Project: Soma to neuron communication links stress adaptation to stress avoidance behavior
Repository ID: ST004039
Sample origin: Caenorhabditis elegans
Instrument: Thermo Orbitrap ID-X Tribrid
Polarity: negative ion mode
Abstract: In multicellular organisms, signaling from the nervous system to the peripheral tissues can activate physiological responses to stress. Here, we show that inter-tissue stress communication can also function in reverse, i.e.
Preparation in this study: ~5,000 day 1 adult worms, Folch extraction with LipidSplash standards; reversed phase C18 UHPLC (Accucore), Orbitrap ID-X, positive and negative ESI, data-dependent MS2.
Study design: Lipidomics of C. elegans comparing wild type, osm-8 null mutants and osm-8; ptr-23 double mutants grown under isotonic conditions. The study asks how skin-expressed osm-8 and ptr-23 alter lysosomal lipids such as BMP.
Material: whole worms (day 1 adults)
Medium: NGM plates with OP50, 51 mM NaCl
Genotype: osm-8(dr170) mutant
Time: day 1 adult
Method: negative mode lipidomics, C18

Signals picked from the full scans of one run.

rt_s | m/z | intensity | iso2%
74 | 339.1810 | 6.0e4 | -
76 | 515.0165 | 5.2e4 | -
76 | 360.1741 | 4.4e4 | -
79 | 499.0920 | 1.1e5 | -
79 | 421.0759 | 1.0e5 | -
79 | 514.0177 | 7.9e4 | -
79 | 370.0847 | 5.7e4 | -
79 | 315.0928 | 4.4e4 | -
81 | 294.1238 | 2.4e5 | -
81 | 448.0948 | 2.4e5 | -
81 | 413.1964 | 1.9e5 | -
81 | 279.1089 | 1.2e5 | -
81 | 531.1570 | 6.5e4 | -
81 | 545.1728 | 4.5e4 | -
81 | 423.0728 | 4.1e4 | -
82 | 447.0635 | 2.4e5 | 21
82 | 419.0139 | 4.4e4 | -
82 | 399.9793 | 3.6e4 | -
85 | 267.1964 | 1.1e5 | -
87 | 474.2622 | 5.4e4 | -
87 | 345.0314 | 4.6e4 | -
88 | 360.0462 | 1.9e5 | -
88 | 361.0440 | 1.4e5 | -
88 | 547.0768 | 1.0e5 | -
90 | 297.0470 | 1.4e5 | -
90 | 314.0773 | 7.1e4 | -
90 | 473.2742 | 3.7e4 | -
91 | 450.2623 | 8.0e4 | -
91 | 574.3148 | 7.0e4 | -
91 | 467.3375 | 4.6e4 | -
91 | 436.1820 | 4.4e4 | -
91 | 447.0832 | 3.7e4 | -
93 | 467.2432 | 1.8e5 | -
94 | 334.9194 | 3.7e4 | -
96 | 442.1387 | 1.4e5 | -
96 | 315.1964 | 1.2e5 | -
96 | 379.1432 | 1.1e5 | -
96 | 415.1197 | 8.2e4 | -
96 | 439.1644 | 6.6e4 | -
96 | 493.1361 | 5.7e4 | -
96 | 525.2010 | 4.4e4 | -
96 | 417.1167 | 4.0e4 | -
97 | 442.1927 | 3.7e4 | -
100 | 326.2335 | 5.8e4 | -
100 | 355.0878 | 5.0e4 | -
100 | 438.1977 | 3.7e4 | -
103 | 508.0616 | 8.0e4 | -
103 | 453.1563 | 7.9e4 | -
103 | 311.1685 | 4.2e4 | -
105 | 507.0304 | 2.5e5 | -
105 | 509.0268 | 7.4e4 | -
105 | 575.1082 | 5.0e4 | -
105 | 446.0658 | 3.6e4 | -
106 | 522.1136 | 9.3e4 | -
106 | 288.2924 | 3.7e4 | -
108 | 315.2539 | 6.9e4 | -
108 | 283.0794 | 6.5e4 | -
108 | 254.2123 | 4.8e4 | -
108 | 495.0948 | 4.7e4 | -
108 | 573.1109 | 4.1e4 | -
108 | 427.2697 | 4.0e4 | -
108 | 333.2281 | 3.8e4 | -
110 | 682.3332 | 8.3e4 | -
110 | 754.3930 | 4.6e4 | -
111 | 538.3147 | 9.6e4 | -
111 | 475.1145 | 9.3e4 | -
111 | 580.2655 | 6.0e4 | -
111 | 603.3023 | 3.8e4 | -
113 | 383.1381 | 2.6e5 | -
113 | 302.2335 | 1.3e5 | -
113 | 427.0553 | 9.0e4 | -
113 | 296.2230 | 5.8e4 | -
113 | 477.1973 | 3.9e4 | -
114 | 324.1164 | 8.1e4 | -
114 | 698.3668 | 6.5e4 | -
114 | 415.3061 | 3.6e4 | -
116 | 421.2262 | 8.8e4 | -
116 | 587.3071 | 4.3e4 | -
116 | 309.2798 | 4.0e4 | -
117 | 365.1093 | 8.2e4 | -
117 | 376.1691 | 4.2e4 | -
117 | 529.3016 | 4.0e4 | -
119 | 474.2622 | 1.7e5 | -
119 | 276.1603 | 9.4e4 | -
120 | 303.1533 | 8.3e4 | -
120 | 526.3147 | 6.8e4 | -
120 | 302.9848 | 4.0e4 | -
120 | 340.2490 | 4.0e4 | -
120 | 437.2027 | 3.8e4 | -
120 | 499.2908 | 3.8e4 | -
122 | 293.2121 | 1.2e5 | -
122 | 317.2120 | 8.6e4 | -
122 | 405.2489 | 5.3e4 | -
122 | 564.3304 | 5.1e4 | -
122 | 647.0706 | 4.8e4 | -
122 | 526.2580 | 4.1e4 | -
122 | 436.2267 | 3.8e4 | -
123 | 346.2595 | 4.0e4 | -
123 | 432.2316 | 3.9e4 | -
123 | 512.2345 | 3.7e4 | -
